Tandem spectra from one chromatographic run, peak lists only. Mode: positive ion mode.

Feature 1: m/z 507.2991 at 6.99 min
121.0659	28.2
133.0873	26.7
319.1997	34.7
449.1523	22.4
467.1575	20.4
504.3526	20.4
505.2954	100.0

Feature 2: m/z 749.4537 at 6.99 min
133.0896	1.6
177.1166	1.3
247.2079	0.9
321.2451	1.2
639.3878	1.2
640.3965	1.4
683.4136	2.6
683.9211	1.9
693.4754	1.3
706.4196	1.2
746.4428	1.5
746.9383	1.2
747.4570	1.0
749.4524	100.0

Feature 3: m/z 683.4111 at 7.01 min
89.0620	1.0
121.0664	0.9
133.0871	1.6
177.1154	0.6
617.8704	0.9
625.3607	0.6
680.4020	1.5
680.9124	0.6
681.4299	0.6
683.4103	100.0

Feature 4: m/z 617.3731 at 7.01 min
133.0871	1.4
331.9552	1.1
351.9681	1.0
393.9734	3.2
413.9778	1.6
415.9769	1.4
455.9900	2.5
475.9981	2.3
477.9942	4.1
540.0089	12.5
558.0195	3.5
614.3685	2.1
614.8628	1.1
617.3715	100.0

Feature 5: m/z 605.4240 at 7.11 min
605.4236	100.0

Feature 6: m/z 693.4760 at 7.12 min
341.2689	1.0
379.1417	0.8
661.3973	1.1
690.4120	6.0
690.9191	2.8
691.4218	3.0
693.4750	100.0

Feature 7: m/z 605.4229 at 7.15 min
385.1842	1.0
439.2572	0.5
602.2045	1.9
602.3530	0.7
602.8591	0.7
603.3751	1.2
605.4244	100.0

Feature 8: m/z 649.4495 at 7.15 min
133.0878	1.7
337.1055	2.6
338.1118	1.2
385.1689	2.1
646.3889	10.0
646.8914	5.9
647.3303	1.1
647.3951	2.7
647.4406	2.1
647.8851	1.0
649.4482	100.0

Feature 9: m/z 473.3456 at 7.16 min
133.0881	0.7
427.3245	1.1
473.3458	100.0

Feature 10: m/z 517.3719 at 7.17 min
71.0877	0.8
89.0616	1.1
133.0879	0.9
385.1831	0.7
515.3557	1.3
517.3712	100.0

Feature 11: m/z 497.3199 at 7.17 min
89.0620	2.0
133.0894	1.0
379.1618	2.0
385.1779	1.0
397.1734	1.5
415.1883	1.8
433.1891	1.1
477.2985	1.4
494.3055	2.4
494.8119	2.5
495.3136	1.7
497.3199	100.0

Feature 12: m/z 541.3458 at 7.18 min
73.0312	0.6
89.0612	0.7
133.0868	1.5
134.0878	0.6
177.1145	0.9
337.1080	0.6
385.1762	0.6
538.3304	1.4
538.3794	0.7
538.8495	0.8
539.3650	0.6
541.3450	100.0

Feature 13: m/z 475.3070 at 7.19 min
472.2990	3.4
472.7978	2.3
473.3456	100.0
475.3065	80.8

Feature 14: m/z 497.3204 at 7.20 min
80.0569	0.7
89.0631	0.6
102.0674	0.6
133.0870	3.1
177.1140	1.4
379.1685	2.2
397.1761	0.9
415.1824	2.1
494.3116	4.1
494.8138	2.3
495.3214	1.2
497.3197	100.0

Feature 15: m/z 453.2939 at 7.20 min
89.0614	1.6
133.0871	2.9
321.1268	1.8
353.2044	1.2
385.1775	1.9
450.2852	4.4
450.7841	4.1
451.2925	1.6
453.2934	100.0

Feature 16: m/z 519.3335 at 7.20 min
395.1347	1.2
516.3253	2.5
516.8238	1.5
517.3723	49.2
519.3322	100.0

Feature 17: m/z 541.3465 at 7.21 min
133.0879	1.0
177.1136	0.9
379.1728	0.6
415.1773	0.6
475.3010	0.8
538.3334	1.8
538.8380	1.7
539.3489	0.5
541.3449	100.0

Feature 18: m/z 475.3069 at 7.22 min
89.0619	2.1
133.0879	2.6
472.2948	3.9
472.8027	2.8
473.3455	43.8
475.3065	100.0

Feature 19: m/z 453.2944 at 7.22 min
87.0456	0.8
89.0624	1.6
102.0707	0.9
133.0875	1.4
177.1112	1.0
277.0918	1.4
335.1912	1.6
336.1986	1.2
428.7693	0.9
450.2829	8.0
450.7844	2.6
451.2859	1.2
453.2939	100.0

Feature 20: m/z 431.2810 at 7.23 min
89.0621	3.3
133.0866	3.8
428.2747	9.8
428.7713	4.2
429.2667	5.4
429.3201	100.0
431.2810	95.4

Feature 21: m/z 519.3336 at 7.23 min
89.0623	0.7
133.0843	0.7
177.1129	0.8
233.0660	0.6
339.2936	0.7
385.1795	0.6
395.1346	0.9
413.1462	0.6
453.2900	0.6
494.3116	1.0
516.3245	2.1
516.8252	1.3
517.3725	11.0
519.3327	100.0

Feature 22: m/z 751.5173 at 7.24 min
751.3666	0.7
751.5178	100.0

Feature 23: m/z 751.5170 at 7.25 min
751.5168	100.0

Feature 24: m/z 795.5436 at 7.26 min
795.5424	100.0

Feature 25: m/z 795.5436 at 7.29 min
795.5428	100.0

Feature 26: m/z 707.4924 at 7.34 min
707.4919	100.0

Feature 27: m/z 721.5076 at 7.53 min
184.0759	0.9
445.2281	0.9
719.4934	0.8
721.5077	100.0

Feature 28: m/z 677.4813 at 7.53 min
365.1396	0.7
445.2374	1.0
675.3943	0.8
675.4654	0.7
677.4817	100.0

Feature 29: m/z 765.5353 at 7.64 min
765.2417	1.3
765.5315	100.0

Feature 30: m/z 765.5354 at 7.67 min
765.3553	1.7
765.5337	100.0

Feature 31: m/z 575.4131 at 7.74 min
267.1617	3.0
285.1725	3.2
286.1792	2.3
303.1880	2.8
397.3465	29.3
398.3510	8.2
399.3471	2.4
573.3970	3.0
575.4136	100.0

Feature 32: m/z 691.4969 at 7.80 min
184.0735	5.2
691.4958	100.0

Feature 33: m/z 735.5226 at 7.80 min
615.4189	4.5
616.4244	2.9
689.3473	3.2
733.5040	3.9
735.5215	100.0

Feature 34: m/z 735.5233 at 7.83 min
735.5203	100.0

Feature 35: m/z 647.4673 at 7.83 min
337.1027	5.5
645.4150	3.1
645.4583	2.9
647.4680	100.0

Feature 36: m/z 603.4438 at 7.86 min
282.2794	2.1
601.4212	3.6
603.4442	100.0

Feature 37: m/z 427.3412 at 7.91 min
109.1039	5.6
151.0746	5.6
179.0723	6.8
225.0769	12.3
425.3619	5.2
427.3400	100.0

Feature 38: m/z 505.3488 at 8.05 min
502.3779	10.9
503.3727	5.4
505.3505	100.0

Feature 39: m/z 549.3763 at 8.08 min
547.3732	10.8
549.3759	100.0

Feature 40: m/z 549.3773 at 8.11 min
546.4075	17.5
547.4056	8.0
549.3758	100.0

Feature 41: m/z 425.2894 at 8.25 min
425.2044	3.9
425.2903	100.0

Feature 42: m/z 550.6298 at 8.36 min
550.6310	100.0

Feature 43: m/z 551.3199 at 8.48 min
128.9559	5.2
449.2467	16.9
451.2688	10.4
477.2491	12.5
478.2389	4.2
479.2530	3.8
549.2990	3.7
551.3209	100.0

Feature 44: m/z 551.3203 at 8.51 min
223.0636	41.9
507.3191	34.6
551.3267	100.0

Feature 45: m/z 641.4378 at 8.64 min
283.2672	8.7
311.2983	8.0
638.4671	5.0
639.6152	4.8
641.4380	100.0

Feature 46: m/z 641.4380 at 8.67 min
311.2945	6.2
638.6069	4.3
641.4358	100.0

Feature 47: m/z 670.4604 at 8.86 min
311.2961	4.7
670.4564	100.0

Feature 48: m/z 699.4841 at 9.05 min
184.0724	4.9
302.2099	4.4
331.2149	4.0
380.7521	4.6
409.2673	7.4
438.2900	3.8
438.7946	8.4
439.2944	3.7
467.3154	4.6
496.3300	4.0
525.3549	5.3
554.3705	4.8
583.3861	4.9
699.4781	100.0

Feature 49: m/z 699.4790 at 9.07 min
117.0927	3.0
184.0750	6.7
215.1440	2.6
313.1984	3.0
351.2285	3.1
380.2426	6.9
380.7593	2.6
389.2522	6.2
438.2898	4.4
467.3095	4.0
496.3328	5.5
505.3441	2.7
679.4562	3.9
699.4764	100.0

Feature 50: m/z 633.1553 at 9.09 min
223.0676	1.2
225.0648	1.4
285.0092	1.1
299.0760	0.9
355.0712	2.2
356.0652	1.5
357.0715	2.6
371.0995	0.9
630.4818	0.9
633.1506	100.0

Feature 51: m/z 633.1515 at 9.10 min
223.0675	0.8
225.0608	1.0
267.9989	0.8
269.0002	1.0
285.0152	0.7
286.0134	0.6
287.0138	0.7
301.0671	0.6
344.0167	0.8
355.0697	1.7
356.0731	1.3
357.0725	2.0
630.4586	0.5
633.1519	100.0

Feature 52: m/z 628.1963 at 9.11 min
149.0477	19.0
223.0656	79.1
225.0454	21.0
267.0009	32.7
281.0530	37.6
282.0520	26.4
285.0174	17.4
299.0630	39.4
355.0711	100.0
356.0722	60.4
357.0749	36.8
359.0359	26.7
371.1006	24.2
625.0186	19.5

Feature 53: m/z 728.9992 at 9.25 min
184.0745	9.0
706.1343	3.3
706.4825	4.4
725.4951	10.4
725.8353	8.4
726.1653	7.5
726.5029	7.6
726.8400	4.5
728.9988	100.0

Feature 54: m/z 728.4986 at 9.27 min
184.0728	4.4
725.1595	2.1
725.4910	11.1
725.8303	11.7
726.1638	12.3
726.5044	3.9
728.4966	100.0

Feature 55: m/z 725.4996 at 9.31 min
337.1089	37.5
338.1161	18.3
725.5005	100.0

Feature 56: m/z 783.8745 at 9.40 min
184.0752	82.5
185.0803	11.4
725.8338	5.5
783.8732	100.0

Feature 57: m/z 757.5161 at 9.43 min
184.0462	4.8
184.0753	56.1
184.8915	4.8
185.0733	3.8
757.5200	100.0

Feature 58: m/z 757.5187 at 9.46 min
184.0750	18.8
185.0771	2.1
337.1015	1.7
755.5545	1.9
757.5199	100.0

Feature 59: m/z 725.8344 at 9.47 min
724.8266	6.6
725.1630	7.7
725.4956	98.9
725.7604	3.9
725.8292	100.0
726.1650	60.7

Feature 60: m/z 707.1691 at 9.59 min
184.0757	1.6
223.0658	1.4
225.0611	1.2
281.0506	1.0
299.0684	1.1
343.0111	1.3
355.0688	1.3
356.0725	2.4
357.0656	1.6
360.0287	0.8
361.0352	0.9
373.1031	0.8
431.0858	0.7
707.1693	100.0

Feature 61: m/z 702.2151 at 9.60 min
184.0752	32.2
223.0657	58.5
225.0433	16.5
266.9998	30.0
281.0530	41.5
285.0100	25.8
299.0634	49.2
341.0226	24.0
355.0722	100.0
356.0716	53.8
357.0699	21.9
359.0271	26.1
371.1024	23.9
429.0871	32.3

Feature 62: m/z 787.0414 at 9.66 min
184.0758	18.6
284.8181	2.2
783.5424	15.0
783.8724	24.9
784.2026	11.9
784.4441	1.6
784.5469	11.6
784.8649	4.6
785.2162	2.3
787.0419	100.0

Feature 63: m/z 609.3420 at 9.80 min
283.2631	6.0
607.3204	42.1
609.3429	100.0

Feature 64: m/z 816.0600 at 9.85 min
297.8455	1.9
389.2462	2.2
634.5768	6.1
652.5778	3.0
653.5944	2.4
813.5706	2.2
814.5596	2.5
816.0622	100.0

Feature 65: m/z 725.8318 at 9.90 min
82.9441	1.0
117.0949	0.7
285.8158	0.7
339.2887	0.7
438.2844	0.9
585.5178	0.7
725.8300	100.0

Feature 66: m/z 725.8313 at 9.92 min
438.2969	0.7
621.4307	0.8
681.4788	0.6
722.5570	3.3
723.1638	0.5
723.5519	3.1
723.6270	0.6
725.8307	100.0

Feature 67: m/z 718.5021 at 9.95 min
351.2260	41.7
380.2469	68.4
389.2483	53.6
409.2666	87.3
409.7709	41.1
438.2883	73.7
438.7921	40.9
447.2943	50.7
467.3116	100.0
467.8107	46.2
496.3275	84.5
496.8333	41.8
525.3526	60.8
525.8582	41.5

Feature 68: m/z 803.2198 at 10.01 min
284.8170	4.0
337.1073	5.7
633.4624	3.8
800.5358	11.4
801.0397	10.8
801.5391	9.5
803.2207	100.0

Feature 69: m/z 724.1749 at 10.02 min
262.2537	100.0
496.3370	27.0
598.9827	22.3

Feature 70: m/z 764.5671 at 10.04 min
764.4517	2.9
764.5651	100.0

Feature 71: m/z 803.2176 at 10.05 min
725.4932	3.7
800.5426	6.0
801.0470	5.4
801.5240	3.8
803.2179	100.0

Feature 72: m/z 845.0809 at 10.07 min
337.1039	2.6
725.8445	2.2
783.1870	2.7
784.1763	2.5
841.5712	8.2
841.9136	12.2
842.2500	12.8
842.5818	10.4
843.2597	3.1
843.5698	11.1
845.0828	100.0

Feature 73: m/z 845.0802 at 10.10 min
841.5874	4.1
841.9141	7.8
842.2452	5.4
842.5814	3.6
842.9224	2.1
843.5697	8.9
845.0823	100.0

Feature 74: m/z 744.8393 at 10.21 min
175.1368	9.8
337.1058	12.8
725.4904	21.0
744.8484	100.0

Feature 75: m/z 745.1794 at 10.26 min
190.9022	6.4
745.1786	100.0

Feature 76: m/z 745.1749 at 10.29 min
190.9050	5.8
743.5707	4.4
745.1774	100.0

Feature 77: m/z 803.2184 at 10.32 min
744.8351	5.7
745.1698	7.1
745.8331	4.5
801.6003	8.0
803.2190	100.0

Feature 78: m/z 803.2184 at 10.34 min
164.9232	2.3
190.9032	4.0
744.8288	3.9
745.1855	3.3
745.5092	3.4
745.8431	5.8
801.6112	5.8
803.2186	100.0

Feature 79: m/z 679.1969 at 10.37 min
142.9405	100.0
164.9199	4.6
264.8471	14.7
337.1095	6.9
365.1392	30.3
369.3576	6.0
511.2858	7.0
677.4757	7.2

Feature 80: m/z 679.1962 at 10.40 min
142.9406	100.0
264.8474	16.4
265.8486	5.4
337.1076	10.6
365.1383	24.1
366.1441	9.7
511.2849	13.6
677.4751	7.2

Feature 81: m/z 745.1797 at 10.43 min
117.0925	1.5
161.1336	1.5
164.9233	3.1
737.5073	1.7
745.1786	100.0

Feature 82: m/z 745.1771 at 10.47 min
117.9613	2.1
190.9041	1.5
217.8899	1.6
282.0519	1.3
447.2939	2.7
706.9821	1.4
737.5120	1.5
745.1779	100.0

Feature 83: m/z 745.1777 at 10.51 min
117.0935	2.7
233.9037	1.4
578.4810	1.3
745.1771	100.0

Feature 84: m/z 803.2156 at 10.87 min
744.8284	7.9
745.1808	16.4
745.5188	15.3
746.1838	4.3
803.2173	100.0

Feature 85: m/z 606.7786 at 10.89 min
99.0821	59.4
115.9660	95.4
117.9628	78.9
355.0724	100.0

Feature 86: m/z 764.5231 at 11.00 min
117.9612	4.7
190.9016	2.7
764.5239	100.0

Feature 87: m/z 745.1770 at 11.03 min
115.0770	3.9
117.0925	10.8
117.9638	4.6
175.1333	7.7
190.9049	6.7
563.3715	4.1
742.5820	5.9
745.1778	100.0

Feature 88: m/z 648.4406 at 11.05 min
337.1037	11.1
621.4224	2.7
648.4413	100.0

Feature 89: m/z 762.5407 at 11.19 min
365.1394	100.0
409.2664	79.0
737.5054	84.0

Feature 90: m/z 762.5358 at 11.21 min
351.2194	76.6
389.2468	95.5
438.2907	71.2
496.8429	73.9
525.3580	100.0
706.4559	75.7

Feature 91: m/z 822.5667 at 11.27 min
764.1876	10.1
764.5275	16.7
764.8625	13.2
765.2070	5.2
765.5322	2.8
822.5661	100.0

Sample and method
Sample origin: Homo sapiens
Acquired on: maXis
Material: vaginal swab
Treatment: after probiotic supplement
Method: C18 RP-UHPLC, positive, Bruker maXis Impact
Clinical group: pregnant
Dataset: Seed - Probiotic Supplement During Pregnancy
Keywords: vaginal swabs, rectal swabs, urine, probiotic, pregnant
